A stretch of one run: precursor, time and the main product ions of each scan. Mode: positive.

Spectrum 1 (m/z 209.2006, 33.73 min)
83.033:2 100.127:11 134.979:3 139.089:42 148.999:100 153.158:11 167.059:41 168.003:3 182.199:44 191.100:70 192.225:4

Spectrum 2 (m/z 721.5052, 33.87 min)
397.266:91 433.183:22 443.101:13 487.177:10 520.938:33 532.200:14 573.315:27 577.480:27 579.384:30 580.272:15 580.949:13 585.776:10 588.365:14 594.510:13 597.698:30 598.521:30 604.326:14 615.218:13 625.576:10 632.422:10 635.702:61 636.375:69 639.127:13 645.697:12 661.451:100 662.727:35 663.598:33 664.459:18 677.464:13 686.165:16 692.703:17 698.131:13 702.485:14 703.564:80 704.474:26 706.214:10

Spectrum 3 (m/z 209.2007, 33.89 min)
83.110:4 100.133:14 109.056:2 111.072:2 124.106:2 139.135:33 148.971:100 152.027:5 153.154:8 167.048:43 167.976:3 181.040:2 182.161:49 190.914:84

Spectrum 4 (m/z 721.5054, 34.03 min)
227.113:11 311.125:15 353.160:17 397.180:54 441.196:20 442.266:16 443.198:14 452.818:21 481.083:11 497.084:18 509.492:11 528.182:10 529.773:11 557.331:13 595.145:51 597.411:21 602.899:19 603.586:23 605.107:20 614.772:14 630.507:12 631.597:15 634.937:19 636.172:100 637.010:42 638.959:18 660.569:17 661.599:17 662.630:50 663.381:64 685.451:11 686.600:19 691.589:11 702.764:30 703.622:30 704.549:25

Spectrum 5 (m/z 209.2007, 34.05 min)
100.135:9 124.017:2 139.042:38 148.982:100 152.183:6 153.159:6 167.038:54 180.956:4 182.194:46 190.950:73 191.945:4

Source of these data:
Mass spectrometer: LTQ Velos ETD
Study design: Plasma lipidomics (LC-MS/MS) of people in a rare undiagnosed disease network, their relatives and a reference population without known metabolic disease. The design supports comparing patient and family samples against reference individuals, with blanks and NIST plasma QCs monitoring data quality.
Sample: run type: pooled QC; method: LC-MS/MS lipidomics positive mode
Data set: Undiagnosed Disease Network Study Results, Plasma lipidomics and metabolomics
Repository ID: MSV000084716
